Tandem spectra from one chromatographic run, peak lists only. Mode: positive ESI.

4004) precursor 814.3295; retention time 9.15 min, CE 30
Ion m/z = 474.271,502.264,504.280,574.285,600.297,601.302,644.354,644.852,645.358,687.367,688.372,707.887,754.162,779.925,780.182,780.428,786.437
norm. int. = 291,236,250,518,781,239,999,808,267,792,247,266,265,304,475,660,661

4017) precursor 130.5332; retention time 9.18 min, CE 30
Ion m/z = 84.045,84.081,85.048,87.004,88.005,96.010,97.010,113.964
norm. int. = 999,40,59,198,23,67,51,37

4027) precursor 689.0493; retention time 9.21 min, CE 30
Ion m/z = 453.286,470.925,574.281,574.370,577.058,600.300,629.855,654.376,662.121,687.369
norm. int. = 362,222,999,249,254,539,318,264,279,246

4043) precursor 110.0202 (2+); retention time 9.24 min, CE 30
Ion m/z = 55.055,69.071,72.938,77.999,82.066,86.007,87.005,87.506,94.012,96.010,97.010,98.512,113.964,131.974,154.990
norm. int. = 24,96,20,34,23,37,999,50,28,346,43,143,226,194,20

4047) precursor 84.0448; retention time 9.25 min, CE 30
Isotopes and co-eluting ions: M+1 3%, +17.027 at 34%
Ion m/z = 55.055,56.050,57.034,84.045
norm. int. = 8,178,8,999

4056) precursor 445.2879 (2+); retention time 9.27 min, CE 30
Ion m/z = 73.029,73.065,80.055,87.044,89.060,91.058,102.068,107.070,111.073,124.081,130.086,133.086,134.089,146.094,155.099,167.056,177.112,359.029
norm. int. = 54,54,145,102,999,50,146,25,22,92,28,651,26,53,48,20,156,45

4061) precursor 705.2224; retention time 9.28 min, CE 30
Ion m/z = 510.349,510.849,525.655,560.869,604.389,604.886,630.314,656.464,660.401,661.719,668.908,669.407,669.911,676.384
norm. int. = 160,146,196,208,997,774,312,150,193,187,999,714,170,222

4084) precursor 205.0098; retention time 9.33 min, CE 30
Ion m/z = 57.071,131.994,149.023,150.027,167.034,177.999
norm. int. = 422,20,999,31,24,82

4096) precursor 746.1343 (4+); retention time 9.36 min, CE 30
Ion m/z = 209.092,226.119,226.154,227.103,240.134,244.129,277.119,331.160,600.299,630.357,795.446,851.390,943.514,976.523,1032.567,1033.571,1132.105,1188.649
norm. int. = 407,999,679,447,409,374,364,838,392,283,298,396,311,471,422,282,267,400

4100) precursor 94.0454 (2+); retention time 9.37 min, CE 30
Ion m/z = 53.039,54.035,59.522,67.055,68.527,71.030,71.530,72.028,78.037,80.035,80.536,82.538,91.055,91.543,92.058,96.053,105.045,118.035
norm. int. = 156,46,106,93,80,999,144,79,69,582,62,280,330,78,58,44,106,40

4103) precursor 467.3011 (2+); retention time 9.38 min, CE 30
Ion m/z = 69.034,80.055,87.044,89.060,90.064,92.673,102.068,107.070,111.073,124.081,133.086,146.094,155.099,164.104,175.096,177.112,581.986,779.405
norm. int. = 27,159,81,999,34,28,134,38,43,28,661,32,53,41,29,191,28,28

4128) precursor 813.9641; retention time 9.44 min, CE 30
Ion m/z = 459.258,485.264,506.226,574.284,600.298,601.331,644.350,644.854,645.357,686.577,687.368,779.928,780.177,786.437,796.431
norm. int. = 304,203,276,526,694,268,999,655,227,198,585,646,284,482,243

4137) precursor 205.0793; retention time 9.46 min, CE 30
Ion m/z = 57.071,149.023,150.027,167.034,205.079
norm. int. = 414,999,54,21,121

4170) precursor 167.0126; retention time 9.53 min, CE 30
Ion m/z = 84.960,102.971,120.081,120.981,121.066,121.084,124.051,125.071,125.964,126.055,127.040,127.049,131.049,142.967,143.976,143.997,149.023,149.060
norm. int. = 231,68,999,39,22,152,25,22,26,23,28,28,33,57,25,26,187,30

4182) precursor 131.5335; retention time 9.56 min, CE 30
Ion m/z = 69.071,84.045,85.048,86.097,87.004,88.005,96.010,97.010,98.008,113.964
norm. int. = 33,26,61,999,193,77,46,120,35,33

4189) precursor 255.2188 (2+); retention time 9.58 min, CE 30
Ion m/z = 57.071,72.081,81.071,91.055,95.086,98.097,123.117,139.112,175.087,182.096,195.065,199.112,210.092,228.101,255.218,356.279,357.282,478.388
norm. int. = 51,999,155,40,69,44,361,47,153,52,56,138,82,65,641,853,202,73

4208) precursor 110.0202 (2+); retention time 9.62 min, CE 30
Ion m/z = 69.071,72.938,77.999,86.007,87.005,87.506,94.012,96.010,97.010,98.512,105.015,113.964,131.974
norm. int. = 85,25,31,26,999,58,31,328,43,129,21,257,194

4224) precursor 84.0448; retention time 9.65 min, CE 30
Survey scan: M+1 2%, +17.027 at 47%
Ion m/z = 55.055,56.050,84.045
norm. int. = 8,183,999

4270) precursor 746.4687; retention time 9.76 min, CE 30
Ion m/z = 433.208,459.255,485.270,506.223,574.281,600.301,624.550,630.108,630.358,643.751,644.851,687.367,708.144
norm. int. = 298,548,271,362,267,999,248,247,267,247,289,652,350

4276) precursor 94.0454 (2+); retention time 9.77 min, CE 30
Ion m/z = 53.039,59.522,67.055,68.527,71.030,71.530,72.029,78.037,80.035,80.536,81.034,82.538,91.055,91.543,92.058,100.025,105.045,118.035
norm. int. = 122,72,72,79,999,156,61,66,537,75,62,233,295,58,64,53,88,50

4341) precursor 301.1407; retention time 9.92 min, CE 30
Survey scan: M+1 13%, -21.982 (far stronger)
Ion m/z = 50.171,56.741,57.189,173.310,245.078,255.113,301.139
norm. int. = 43,48,58,51,130,348,999

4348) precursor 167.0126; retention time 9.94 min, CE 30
Ion m/z = 84.960,102.971,120.081,120.981,121.084,125.071,125.964,126.055,127.050,131.049,142.967,143.997,149.023
norm. int. = 182,45,999,30,144,21,23,27,22,39,41,25,135

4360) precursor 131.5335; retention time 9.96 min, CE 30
Ion m/z = 69.070,84.045,85.048,86.097,87.004,88.005,89.002,96.010,97.010,98.008,113.964
norm. int. = 32,28,62,999,225,89,24,61,154,43,40

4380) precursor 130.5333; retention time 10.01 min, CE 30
Ion m/z = 84.045,84.081,85.048,87.004,88.005,96.010,97.010,113.964
norm. int. = 999,41,56,311,38,104,67,55

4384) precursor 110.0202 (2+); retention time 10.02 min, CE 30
Ion m/z = 55.055,69.071,77.999,86.007,87.005,87.506,88.005,94.012,96.010,96.511,97.010,98.512,113.964,131.974
norm. int. = 24,82,39,26,999,59,25,25,338,20,41,148,260,190

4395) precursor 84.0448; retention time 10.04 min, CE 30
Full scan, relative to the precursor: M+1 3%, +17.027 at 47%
Ion m/z = 55.055,56.050,57.034,84.045
norm. int. = 6,185,8,999

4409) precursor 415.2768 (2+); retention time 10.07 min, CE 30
Ion m/z = 73.029,81.071,87.045,89.060,99.081,107.070,119.052,119.085,133.086,134.089,143.106,163.078,177.112,187.133,195.122,268.197,779.400,819.524
norm. int. = 33,40,133,999,143,58,44,51,627,34,38,37,149,32,34,34,34,34

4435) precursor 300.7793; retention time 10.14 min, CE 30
Ion m/z = 58.066,59.069,140.143,141.147,263.733,264.235
norm. int. = 999,37,541,58,128,39

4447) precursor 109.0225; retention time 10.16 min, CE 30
Ion m/z = 77.999,86.007,87.005,94.012,95.012,96.010
norm. int. = 36,105,999,37,26,277

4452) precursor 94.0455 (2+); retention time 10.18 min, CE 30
Ion m/z = 53.039,54.035,59.522,67.055,68.527,71.030,71.530,72.028,78.038,80.035,80.536,82.538,91.055,91.543,92.058,94.046,105.045,118.035
norm. int. = 132,68,81,104,105,999,149,64,79,533,60,261,362,69,68,59,97,53

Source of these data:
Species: Mus musculus
Mass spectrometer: Thermo Q Exactive Orbitrap
Study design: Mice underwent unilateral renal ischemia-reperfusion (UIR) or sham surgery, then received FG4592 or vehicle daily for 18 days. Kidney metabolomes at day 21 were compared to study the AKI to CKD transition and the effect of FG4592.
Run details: treatment: sham surgery; strain: C57BL/6; time: day 21 after surgery; method: positive mode; material: kidney
Project: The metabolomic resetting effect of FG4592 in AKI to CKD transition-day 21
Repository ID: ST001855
